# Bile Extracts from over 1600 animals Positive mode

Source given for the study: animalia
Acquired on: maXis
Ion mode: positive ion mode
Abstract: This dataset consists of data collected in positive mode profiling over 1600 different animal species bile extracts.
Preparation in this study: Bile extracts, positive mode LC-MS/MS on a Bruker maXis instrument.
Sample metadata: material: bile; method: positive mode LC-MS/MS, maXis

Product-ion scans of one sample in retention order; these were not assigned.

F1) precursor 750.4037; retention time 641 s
strong (>30%): 709.385 710.383 711.381
medium (5-30%): 135.003 226.953 270.979 271.985 302.000 362.911 616.577 709.197 709.225 709.290 710.280 712.358 712.388 713.385
weak (<5%): 273.027 281.001 383.301 494.504 617.496 711.135 750.413

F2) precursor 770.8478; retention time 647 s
strong (>30%): 226.950
medium (5-30%): 158.965 362.924 430.891 430.911
weak (<5%): 294.940

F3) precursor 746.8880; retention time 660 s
strong (>30%): 135.004 200.951 270.980
medium (5-30%): 132.985 134.022 146.981 158.964 168.008 176.057 200.901 216.911 226.950 268.949 269.001 270.934 271.991 294.941 336.924 338.977 341.013 362.928 405.916 406.925 406.957 709.378

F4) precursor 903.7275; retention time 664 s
strong (>30%): 226.951 430.915 903.723
medium (5-30%): 135.007 158.967 200.946 227.953 270.973 294.941 353.222 362.880 362.923 647.471 901.708
weak (<5%): 566.885 899.641

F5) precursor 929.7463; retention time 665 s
strong (>30%): 929.741
medium (5-30%): 226.951 270.979 353.231 647.491 673.501 927.654 927.742
weak (<5%): 158.966 201.978 216.920 270.952 273.152 286.995 312.978 314.017 354.218 355.258 362.917 367.123 374.955 420.880 430.916 456.840 460.873 522.973 648.447 671.489 673.456

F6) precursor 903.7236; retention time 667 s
strong (>30%): 226.951 903.719
medium (5-30%): 158.965 294.901 294.936 353.227 362.929 430.918 498.872 498.920 901.705
weak (<5%): 354.233 566.891 634.896 647.495 648.490

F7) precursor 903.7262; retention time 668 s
strong (>30%): 226.951 903.723
medium (5-30%): 158.965 226.916 270.968 294.938 326.204 353.232 362.927 430.902 431.911 498.894 647.461 901.664 901.709
weak (<5%): 353.176 647.404 648.488

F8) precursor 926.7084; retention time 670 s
strong (>30%): 226.952
medium (5-30%): 113.128 134.999 158.964 200.953 226.900 243.944 244.982 270.976 275.170 281.012 300.190 311.913 312.991 351.210 353.211 353.234 354.242 362.938 379.917 406.950 414.997 420.886 430.886 430.919 461.182 518.959 577.527 645.447 647.476 648.473 673.490 855.731 856.746 923.772 926.699

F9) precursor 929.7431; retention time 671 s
strong (>30%): 929.747
medium (5-30%): 158.964 226.949 353.195 353.229 354.216 647.472 927.674 927.727
weak (<5%): 216.916 227.959 256.975 270.972 294.936 312.972 315.010 318.210 336.930 351.209 362.913 365.038 383.933 430.909 458.901 467.377 474.944 646.458 647.429 672.446 673.512 674.483 675.519 857.628 863.659 925.690 926.724

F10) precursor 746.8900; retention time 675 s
strong (>30%): 135.005 200.952 270.976
medium (5-30%): 134.017 158.965 159.966 202.993 226.916 226.947 243.941 269.989 270.927 271.981 272.049 329.024 336.925 338.971 362.912 404.912 406.936 407.943 489.354 544.218 709.380 710.381

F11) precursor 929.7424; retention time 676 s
strong (>30%): 929.734
medium (5-30%): 226.951 270.978 353.225 673.510 926.711 927.731
weak (<5%): 95.087 140.011 158.959 162.052 200.942 201.201 231.067 314.993 316.020 327.244 335.203 351.209 354.230 362.917 363.909 430.895 491.352 518.944 577.496 578.521 647.470 648.451 674.463 925.729 927.658

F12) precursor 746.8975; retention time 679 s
strong (>30%): 135.004 200.952 226.950 270.979
medium (5-30%): 158.965 162.056 216.915 227.952 271.976 336.928 404.999 472.931 474.933
weak (<5%): 202.993 378.893 404.910
